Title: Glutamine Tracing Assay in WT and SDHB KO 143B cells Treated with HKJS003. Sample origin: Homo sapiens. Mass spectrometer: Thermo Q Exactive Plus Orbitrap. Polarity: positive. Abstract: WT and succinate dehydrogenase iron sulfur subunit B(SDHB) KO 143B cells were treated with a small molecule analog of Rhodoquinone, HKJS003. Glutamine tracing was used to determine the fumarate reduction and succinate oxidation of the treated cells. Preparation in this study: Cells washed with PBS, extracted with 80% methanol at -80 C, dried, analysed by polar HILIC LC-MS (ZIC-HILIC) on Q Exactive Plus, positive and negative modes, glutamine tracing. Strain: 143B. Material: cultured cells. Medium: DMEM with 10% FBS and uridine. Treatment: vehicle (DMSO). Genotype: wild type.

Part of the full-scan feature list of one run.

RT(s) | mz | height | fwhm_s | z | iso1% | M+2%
920 | 201.112 | 3.6e4 | 19 | - | - | -
920 | 208.170 | 3.3e4 | 7 | - | - | -
920 | 229.236 | 3.3e4 | 22 | - | - | -
921 | 104.107 | 2.7e5 | 7 | - | - | -
921 | 74.104 | 6.3e4 | 16 | - | - | -
921 | 153.139 | 3.6e4 | 29 | - | - | -
923 | 108.058 | 7.8e4 | 7 | - | - | -
924 | 160.097 | 4.6e4 | 61 | - | - | -
924 | 300.253 | 3.8e4 | 55 | - | - | -
924 | 121.088 | 3.7e4 | 17 | - | - | -
925 | 88.079 | 4.8e4 | 32 | - | - | -
925 | 227.128 | 4.5e4 | 20 | - | - | -
925 | 166.134 | 3.8e4 | 27 | - | - | -
925 | 96.056 | 3.4e4 | 14 | - | - | -
927 | 141.114 | 9.0e4 | 74 | - | - | -
927 | 106.087 | 4.2e4 | 14 | - | - | -
927 | 111.064 | 2.9e4 | 16 | - | - | -
928 | 304.176 | 4.1e4 | 22 | - | - | -
928 | 117.960 | 3.8e4 | 20 | - | - | -
928 | 187.097 | 3.6e4 | 17 | - | - | -
928 | 73.029 | 3.2e4 | 13 | - | - | -
930 | 157.086 | 5.0e4 | 174 | - | - | -
930 | 119.040 | 4.6e4 | 9 | - | - | -
930 | 167.082 | 4.4e4 | 22 | - | - | -
930 | 124.059 | 4.1e4 | 88 | - | - | -
930 | 213.112 | 3.8e4 | 40 | - | - | -
931 | 108.058 | 6.5e4 | 16 | - | - | -
931 | 223.192 | 4.0e4 | 40 | - | - | -
931 | 99.081 | 3.6e4 | 7 | - | - | -
931 | 78.956 | 3.1e4 | 14 | - | - | -
931 | 253.216 | 3.1e4 | 12 | - | - | -
933 | 311.295 | 4.5e4 | 23 | - | - | -
933 | 225.149 | 4.3e4 | 51 | - | - | -
933 | 178.086 | 4.1e4 | 12 | - | - | -
933 | 429.279 | 4.0e4 | 12 | - | - | -
933 | 313.176 | 3.7e4 | 12 | - | - | -
933 | 198.113 | 3.7e4 | 19 | - | - | -
933 | 197.009 | 3.1e4 | 12 | - | - | -
934 | 75.103 | 4.5e4 | 33 | - | - | -
934 | 274.201 | 4.2e4 | 30 | - | - | -
934 | 197.129 | 4.0e4 | 23 | - | - | -
934 | 222.149 | 3.9e4 | 32 | - | - | -
934 | 180.904 | 3.7e4 | 13 | - | - | -
936 | 165.071 | 6.2e4 | 49 | - | - | -
936 | 165.128 | 4.2e4 | 20 | - | - | -
936 | 139.050 | 3.5e4 | 14 | - | - | -
937 | 179.107 | 4.7e4 | 35 | - | - | -
937 | 165.049 | 3.8e4 | 7 | - | - | -
937 | 196.170 | 3.0e4 | 23 | - | - | -
938 | 122.085 | 3.5e4 | 12 | - | - | -
940 | 192.102 | 5.1e4 | 194 | - | - | -
940 | 214.981 | 5.0e4 | 64 | - | - | -
941 | 220.133 | 5.5e4 | 48 | - | - | -
941 | 127.112 | 4.7e4 | 61 | - | - | -
941 | 163.033 | 4.6e4 | 26 | - | - | -
941 | 133.080 | 4.4e4 | 9 | - | - | -
941 | 137.065 | 4.0e4 | 58 | - | - | -
943 | 119.086 | 8.4e4 | 14 | - | - | -
943 | 150.027 | 4.8e4 | 27 | - | - | -
943 | 159.100 | 4.5e4 | 23 | - | - | -
943 | 117.960 | 4.3e4 | 7 | - | - | -
943 | 73.029 | 3.8e4 | 23 | - | - | -
943 | 162.907 | 3.7e4 | 13 | - | - | -
944 | 98.080 | 4.5e4 | 26 | - | - | -
944 | 155.920 | 3.4e4 | 12 | - | - | -
946 | 236.957 | 4.3e4 | 27 | - | - | -
946 | 102.055 | 4.3e4 | 12 | - | - | -
946 | 184.986 | 4.0e4 | 67 | - | - | -
946 | 167.082 | 3.6e4 | 20 | - | - | -
946 | 436.342 | 3.5e4 | 12 | - | - | -
946 | 130.169 | 3.4e4 | 9 | - | - | -
946 | 144.077 | 3.2e4 | 13 | - | - | -
947 | 130.155 | 1.2e5 | 36 | - | - | -
947 | 126.055 | 4.0e4 | 13 | - | - | -
947 | 155.093 | 3.4e4 | 17 | - | - | -
949 | 108.058 | 8.0e4 | 43 | - | - | -
949 | 151.076 | 3.9e4 | 19 | - | - | -
950 | 165.091 | 4.3e4 | 29 | - | - | -
951 | 475.957 | 4.0e4 | 38 | - | - | -
951 | 163.033 | 3.6e4 | 10 | - | - | -
953 | 126.078 | 5.7e4 | 56 | - | - | -
954 | 173.137 | 4.0e4 | 52 | - | - | -
954 | 208.181 | 3.8e4 | 22 | - | - | -
954 | 232.170 | 3.6e4 | 35 | - | - | -
954 | 198.113 | 3.3e4 | 10 | - | - | -
954 | 161.096 | 3.3e4 | 26 | - | - | -
956 | 131.070 | 5.4e4 | 58 | - | - | -
956 | 169.086 | 4.9e4 | 35 | - | - | -
956 | 259.190 | 4.0e4 | 85 | - | - | -
956 | 283.227 | 3.8e4 | 30 | - | - | -
956 | 198.149 | 3.4e4 | 9 | - | - | -
957 | 170.093 | 4.3e4 | 30 | - | - | -
957 | 153.139 | 3.9e4 | 14 | - | - | -
957 | 131.082 | 3.6e4 | 30 | - | - | -
959 | 304.176 | 3.8e4 | 12 | - | - | -
960 | 119.086 | 9.3e4 | 20 | - | - | -
960 | 210.149 | 3.7e4 | 36 | - | - | -
963 | 160.097 | 4.5e4 | 20 | - | - | -
963 | 358.234 | 3.7e4 | 16 | - | - | -
963 | 236.957 | 3.5e4 | 17 | - | - | -
964 | 130.154 | 1.1e5 | 27 | - | - | -
964 | 239.164 | 4.7e4 | 185 | - | - | -
964 | 84.064 | 4.1e4 | 10 | - | - | -
964 | 165.049 | 3.8e4 | 13 | - | - | -
964 | 162.907 | 3.3e4 | 19 | - | - | -
964 | 113.104 | 3.1e4 | 6 | - | - | -
966 | 133.100 | 4.6e4 | 23 | - | - | -
966 | 139.112 | 4.2e4 | 25 | - | - | -
966 | 134.097 | 3.9e4 | 10 | - | - | -
966 | 144.066 | 3.6e4 | 25 | - | - | -
967 | 181.015 | 3.4e4 | 16 | - | - | -
969 | 165.128 | 4.1e4 | 10 | - | - | -
969 | 120.091 | 3.6e4 | 7 | - | - | -
969 | 208.170 | 3.2e4 | 10 | - | - | -
970 | 122.060 | 4.2e4 | 12 | - | - | -
970 | 149.133 | 3.2e4 | 12 | - | - | -
970 | 83.050 | 3.1e4 | 19 | - | - | -
972 | 138.055 | 4.1e4 | 10 | - | - | -
972 | 177.128 | 3.9e4 | 16 | - | - | -
973 | 207.138 | 4.3e4 | 16 | - | - | -
973 | 230.139 | 4.1e4 | 17 | - | - | -
973 | 237.955 | 3.9e4 | 9 | - | - | -
973 | 436.342 | 3.6e4 | 10 | - | - | -
973 | 134.060 | 2.9e4 | 14 | - | - | -
975 | 105.045 | 4.2e4 | 27 | - | - | -
975 | 256.984 | 3.7e4 | 13 | - | - | -
975 | 300.254 | 3.6e4 | 20 | - | - | -
975 | 350.326 | 3.2e4 | 20 | - | - | -
977 | 124.059 | 4.2e4 | 17 | - | - | -
977 | 239.128 | 3.7e4 | 13 | - | - | -
977 | 183.975 | 3.1e4 | 10 | - | - | -
979 | 117.960 | 4.7e4 | 33 | - | - | -
979 | 115.076 | 3.8e4 | 22 | - | - | -
980 | 163.033 | 4.5e4 | 17 | - | - | -
980 | 253.216 | 4.4e4 | 9 | - | - | -
985 | 98.080 | 3.2e4 | 12 | - | - | -
